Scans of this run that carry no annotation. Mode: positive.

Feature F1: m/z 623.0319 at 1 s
m=331.943 i=9
m=393.964 i=18
m=413.970 i=13
m=415.966 i=13
m=455.980 i=18
m=475.992 i=18
m=477.985 i=31
m=540.003 i=96
m=558.016 i=27
m=623.032 i=100

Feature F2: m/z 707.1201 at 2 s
m=84.048 i=5
m=86.066 i=75
m=88.081 i=7
m=602.027 i=9
m=622.030 i=100
m=623.040 i=13
m=644.015 i=55
m=645.022 i=4

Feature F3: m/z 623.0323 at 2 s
m=331.944 i=9
m=393.962 i=19
m=413.971 i=12
m=415.965 i=12
m=455.982 i=16
m=475.990 i=19
m=477.983 i=31
m=540.004 i=82
m=558.015 i=33
m=623.032 i=100

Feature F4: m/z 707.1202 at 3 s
m=86.066 i=77
m=87.068 i=8
m=539.999 i=4
m=622.029 i=100
m=623.036 i=6
m=624.054 i=5
m=644.010 i=51
m=645.010 i=11
m=685.994 i=5

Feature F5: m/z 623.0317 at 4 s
m=331.944 i=8
m=393.963 i=16
m=413.968 i=8
m=415.966 i=10
m=455.983 i=15
m=475.989 i=19
m=477.984 i=27
m=540.004 i=83
m=558.015 i=28
m=623.032 i=100

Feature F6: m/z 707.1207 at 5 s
m=86.067 i=44
m=88.083 i=4
m=477.995 i=6
m=622.027 i=100
m=623.033 i=9
m=644.013 i=52
m=645.016 i=9

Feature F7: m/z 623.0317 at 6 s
m=331.944 i=9
m=393.962 i=15
m=413.971 i=10
m=415.966 i=13
m=455.982 i=16
m=475.987 i=16
m=477.985 i=35
m=540.004 i=89
m=558.016 i=25
m=623.031 i=100

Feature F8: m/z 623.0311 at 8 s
m=393.961 i=17
m=413.970 i=10
m=415.966 i=12
m=455.981 i=16
m=475.990 i=16
m=477.986 i=28
m=540.003 i=87
m=541.005 i=10
m=558.015 i=28
m=623.031 i=100

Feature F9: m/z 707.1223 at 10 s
m=84.051 i=4
m=86.066 i=61
m=88.082 i=4
m=558.030 i=4
m=602.027 i=8
m=622.029 i=100
m=623.027 i=7
m=643.858 i=4
m=644.011 i=44
m=645.008 i=12

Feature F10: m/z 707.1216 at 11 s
m=84.052 i=7
m=86.067 i=49
m=87.070 i=4
m=602.019 i=7
m=622.030 i=100
m=623.030 i=14
m=644.011 i=55
m=645.021 i=4
m=685.974 i=7

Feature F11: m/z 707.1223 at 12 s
m=84.051 i=8
m=86.067 i=36
m=88.081 i=4
m=540.005 i=7
m=602.021 i=7
m=622.030 i=100
m=623.033 i=10
m=644.006 i=50
m=645.010 i=13

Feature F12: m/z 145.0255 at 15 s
m=81.983 i=21
m=82.966 i=21
m=84.013 i=47
m=84.050 i=100
m=100.980 i=58
m=112.980 i=35
m=118.995 i=16
m=128.025 i=16
m=130.993 i=23
m=133.009 i=14

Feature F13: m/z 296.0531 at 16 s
m=71.041 i=3
m=86.066 i=21
m=104.079 i=100
m=105.083 i=5
m=161.972 i=8
m=236.975 i=20
m=296.053 i=7

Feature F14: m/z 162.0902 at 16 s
m=60.048 i=3
m=84.998 i=63
m=86.001 i=3
m=98.031 i=3
m=102.063 i=82
m=103.011 i=79
m=103.068 i=4
m=162.090 i=100

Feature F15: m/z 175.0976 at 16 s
m=65.960 i=3
m=70.033 i=100
m=72.048 i=6
m=98.031 i=6
m=114.026 i=11
m=116.045 i=16
m=129.078 i=5
m=130.072 i=21
m=158.074 i=7
m=175.097 i=8

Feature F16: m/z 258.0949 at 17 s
m=86.066 i=22
m=98.956 i=13
m=104.079 i=67
m=124.014 i=53
m=124.974 i=100
m=166.041 i=17
m=184.053 i=58
m=258.095 i=6

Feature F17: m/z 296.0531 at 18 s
m=70.033 i=23
m=72.048 i=33
m=84.014 i=8
m=86.068 i=12
m=104.079 i=53
m=116.044 i=100
m=118.060 i=54
m=130.025 i=8
m=136.039 i=8
m=213.067 i=8

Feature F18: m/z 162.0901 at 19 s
m=60.049 i=4
m=70.032 i=4
m=84.014 i=16
m=84.998 i=60
m=98.031 i=16
m=102.064 i=92
m=103.011 i=85
m=116.043 i=3
m=144.041 i=4
m=162.090 i=100

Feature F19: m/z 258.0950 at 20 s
m=86.066 i=27
m=98.956 i=18
m=104.079 i=68
m=124.013 i=100
m=124.974 i=100
m=125.016 i=7
m=130.024 i=4
m=166.041 i=15
m=184.053 i=49
m=258.094 i=5

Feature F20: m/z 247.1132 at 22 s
m=70.032 i=9
m=72.048 i=17
m=84.014 i=33
m=84.050 i=7
m=84.998 i=9
m=86.066 i=100
m=113.008 i=65
m=116.044 i=16
m=130.024 i=10
m=183.093 i=12

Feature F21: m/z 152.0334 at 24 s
m=82.009 i=3
m=92.979 i=3
m=107.007 i=4
m=110.008 i=35
m=128.019 i=3
m=134.022 i=4
m=135.005 i=100
m=136.007 i=6
m=152.034 i=16

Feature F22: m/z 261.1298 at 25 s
m=72.048 i=5
m=84.014 i=15
m=84.050 i=7
m=84.998 i=17
m=86.066 i=100
m=87.070 i=5
m=102.027 i=8
m=130.025 i=27
m=132.077 i=12
m=148.037 i=21

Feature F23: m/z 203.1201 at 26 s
m=69.037 i=8
m=70.032 i=3
m=84.997 i=4
m=86.066 i=100
m=130.040 i=64
m=131.042 i=6
m=157.053 i=33
m=158.059 i=5

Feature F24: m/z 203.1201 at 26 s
m=84.999 i=3
m=86.066 i=100
m=87.069 i=4
m=130.040 i=48
m=131.041 i=4
m=157.053 i=24

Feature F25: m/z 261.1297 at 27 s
m=72.048 i=6
m=84.014 i=17
m=84.051 i=10
m=84.998 i=29
m=86.066 i=100
m=87.068 i=7
m=102.026 i=13
m=130.025 i=35
m=144.078 i=16
m=148.037 i=28

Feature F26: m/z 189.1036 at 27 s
m=69.037 i=10
m=70.032 i=13
m=72.048 i=10
m=84.013 i=9
m=84.050 i=32
m=86.066 i=100
m=87.070 i=7
m=99.061 i=9
m=130.026 i=9
m=144.078 i=19

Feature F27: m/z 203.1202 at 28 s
m=69.036 i=5
m=82.035 i=3
m=84.050 i=6
m=84.999 i=5
m=86.066 i=100
m=120.053 i=4
m=130.040 i=37
m=131.041 i=4
m=157.054 i=18
m=158.057 i=4

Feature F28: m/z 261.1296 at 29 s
m=70.033 i=22
m=84.014 i=48
m=84.050 i=35
m=84.998 i=71
m=86.067 i=100
m=130.025 i=44
m=144.042 i=31
m=144.077 i=69
m=148.035 i=24
m=161.071 i=18

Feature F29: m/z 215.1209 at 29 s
m=70.033 i=26
m=72.049 i=100
m=84.050 i=3
m=110.041 i=4
m=116.044 i=64
m=125.046 i=6

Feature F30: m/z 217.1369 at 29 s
m=70.033 i=12
m=72.049 i=100
m=116.044 i=16
m=132.018 i=3

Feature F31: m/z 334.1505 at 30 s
m=86.066 i=73
m=102.027 i=49
m=130.024 i=28
m=140.046 i=68
m=143.094 i=26
m=144.042 i=50
m=148.037 i=100
m=173.107 i=71
m=201.104 i=33
m=203.082 i=41

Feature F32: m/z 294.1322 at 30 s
m=84.014 i=18
m=84.050 i=6
m=103.026 i=8
m=120.054 i=100
m=121.058 i=7
m=130.025 i=45
m=131.024 i=6
m=147.052 i=19
m=185.079 i=3

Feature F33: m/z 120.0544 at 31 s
m=77.008 i=56
m=91.025 i=44
m=92.030 i=7
m=95.020 i=18
m=102.018 i=7
m=103.026 i=100
m=104.029 i=18
m=105.016 i=39
m=118.038 i=11
m=120.055 i=17

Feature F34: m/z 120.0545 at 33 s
m=77.007 i=59
m=78.011 i=9
m=91.024 i=46
m=93.040 i=6
m=95.020 i=20
m=102.018 i=11
m=103.026 i=100
m=104.029 i=15
m=105.017 i=39
m=120.054 i=17

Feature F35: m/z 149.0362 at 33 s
m=70.032 i=4
m=77.007 i=34
m=78.012 i=5
m=79.022 i=12
m=91.026 i=25
m=95.020 i=14
m=103.026 i=100
m=103.974 i=5
m=104.035 i=5
m=105.016 i=39

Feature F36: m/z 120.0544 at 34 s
m=77.007 i=59
m=91.025 i=41
m=92.025 i=5
m=95.020 i=16
m=102.018 i=14
m=103.026 i=100
m=104.029 i=17
m=105.017 i=26
m=118.039 i=7
m=120.053 i=10

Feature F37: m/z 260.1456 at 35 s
m=72.048 i=13
m=83.030 i=12
m=84.014 i=41
m=86.066 i=100
m=90.026 i=8
m=129.040 i=11
m=143.092 i=20
m=196.124 i=19
m=197.109 i=24
m=242.132 i=13

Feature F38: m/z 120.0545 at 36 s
m=77.007 i=46
m=91.025 i=25
m=92.029 i=8
m=93.039 i=7
m=95.020 i=28
m=103.026 i=100
m=105.017 i=38
m=105.042 i=7
m=118.043 i=15
m=120.054 i=11

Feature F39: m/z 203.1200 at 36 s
m=69.037 i=18
m=72.049 i=100
m=84.051 i=8
m=86.066 i=88
m=104.043 i=10
m=110.044 i=9
m=120.052 i=8
m=132.076 i=23
m=142.059 i=8
m=158.094 i=18

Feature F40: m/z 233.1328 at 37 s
m=74.028 i=100
m=84.015 i=12
m=86.066 i=85
m=113.043 i=7
m=131.062 i=7
m=132.076 i=39
m=142.098 i=19
m=159.057 i=6
m=169.112 i=8
m=187.123 i=18

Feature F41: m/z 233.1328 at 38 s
m=69.037 i=8
m=74.028 i=94
m=84.014 i=7
m=86.066 i=100
m=120.055 i=13
m=126.064 i=6
m=132.078 i=28
m=142.099 i=23
m=169.113 i=10
m=187.123 i=18

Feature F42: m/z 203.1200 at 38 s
m=69.037 i=8
m=70.030 i=10
m=72.049 i=100
m=84.014 i=19
m=84.999 i=9
m=86.066 i=68
m=98.066 i=8
m=124.049 i=8
m=132.020 i=7
m=142.060 i=10

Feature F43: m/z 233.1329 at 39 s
m=74.028 i=79
m=84.998 i=16
m=86.066 i=100
m=87.070 i=8
m=103.025 i=14
m=120.055 i=79
m=132.077 i=19
m=142.099 i=17
m=169.110 i=11
m=187.125 i=21

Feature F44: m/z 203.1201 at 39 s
m=72.049 i=40
m=84.014 i=5
m=86.066 i=100
m=87.069 i=3
m=104.040 i=3
m=132.077 i=29
m=142.064 i=4

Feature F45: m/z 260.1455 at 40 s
m=83.030 i=20
m=84.014 i=100
m=86.066 i=67
m=102.028 i=10
m=129.041 i=19
m=132.077 i=36
m=144.043 i=11
m=196.127 i=17
m=197.109 i=35
m=242.133 i=27

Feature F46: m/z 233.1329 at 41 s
m=74.028 i=100
m=84.014 i=8
m=84.998 i=24
m=86.066 i=78
m=103.027 i=11
m=120.054 i=43
m=132.077 i=43
m=142.098 i=12
m=169.111 i=12
m=187.124 i=16

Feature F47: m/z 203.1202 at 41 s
m=72.049 i=13
m=84.012 i=4
m=86.066 i=100
m=87.068 i=3
m=132.077 i=32
m=133.080 i=4
m=158.095 i=4

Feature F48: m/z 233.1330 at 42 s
m=74.028 i=100
m=84.014 i=9
m=84.998 i=19
m=86.066 i=65
m=103.026 i=8
m=120.055 i=31
m=132.077 i=33
m=142.099 i=11
m=169.111 i=8
m=187.124 i=16

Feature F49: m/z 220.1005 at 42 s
m=69.996 i=14
m=86.068 i=19
m=90.025 i=30
m=95.020 i=39
m=97.994 i=46
m=103.026 i=33
m=120.054 i=100
m=124.050 i=66
m=142.061 i=36
m=184.076 i=18

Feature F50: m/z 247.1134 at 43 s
m=86.066 i=100
m=88.009 i=34
m=97.995 i=11
m=109.997 i=58
m=113.081 i=59
m=132.076 i=31
m=141.078 i=95
m=156.079 i=20
m=166.065 i=38
m=201.103 i=17

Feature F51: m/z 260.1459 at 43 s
m=72.049 i=7
m=83.029 i=8
m=84.013 i=100
m=85.018 i=8
m=86.067 i=52
m=102.026 i=19
m=132.077 i=33
m=144.041 i=25
m=162.053 i=12
m=197.109 i=26

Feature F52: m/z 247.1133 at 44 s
m=86.066 i=100
m=88.009 i=40
m=109.996 i=51
m=113.081 i=60
m=124.013 i=12
m=132.077 i=51
m=141.078 i=95
m=156.078 i=18
m=166.063 i=37
m=201.106 i=19

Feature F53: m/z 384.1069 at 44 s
m=136.037 i=13
m=148.038 i=4
m=162.055 i=24
m=170.070 i=4
m=188.037 i=16
m=192.032 i=13
m=206.049 i=9
m=234.045 i=17
m=252.057 i=100
m=253.060 i=12

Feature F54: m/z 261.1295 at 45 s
m=84.014 i=100
m=86.066 i=52
m=87.069 i=3
m=102.027 i=23
m=129.040 i=5
m=132.077 i=49
m=141.041 i=3
m=144.041 i=8
m=197.109 i=35
m=243.120 i=5

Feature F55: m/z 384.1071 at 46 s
m=120.055 i=6
m=136.037 i=18
m=162.055 i=26
m=170.071 i=8
m=188.037 i=14
m=192.032 i=15
m=206.048 i=10
m=234.044 i=13
m=252.057 i=100
m=253.060 i=14

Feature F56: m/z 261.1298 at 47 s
m=84.014 i=100
m=86.066 i=65
m=102.026 i=12
m=129.041 i=3
m=132.076 i=42
m=141.042 i=6
m=197.110 i=23

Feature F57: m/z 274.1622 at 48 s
m=72.049 i=61
m=86.066 i=100
m=104.043 i=40
m=129.075 i=25
m=132.077 i=19
m=143.094 i=37
m=157.110 i=20
m=158.095 i=35
m=161.070 i=30
m=175.087 i=49

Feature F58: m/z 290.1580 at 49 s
m=72.048 i=53
m=86.066 i=47
m=96.015 i=12
m=104.042 i=23
m=114.065 i=24
m=131.057 i=15
m=141.040 i=10
m=159.053 i=11
m=159.090 i=100
m=191.082 i=19

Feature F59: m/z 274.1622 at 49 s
m=72.049 i=45
m=84.050 i=17
m=86.067 i=100
m=104.042 i=55
m=116.044 i=21
m=129.077 i=20
m=132.076 i=20
m=143.095 i=40
m=158.094 i=39
m=175.086 i=35

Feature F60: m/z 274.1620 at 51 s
m=72.049 i=71
m=86.066 i=29
m=104.043 i=15
m=116.043 i=12
m=129.076 i=12
m=132.077 i=10
m=143.094 i=100
m=144.096 i=10
m=157.110 i=8
m=203.120 i=12

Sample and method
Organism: Gomphus clavatus
Mass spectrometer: impact HD
Run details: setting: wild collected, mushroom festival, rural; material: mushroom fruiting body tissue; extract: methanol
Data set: Mount Pisgah Mushrooms 2019 Samples
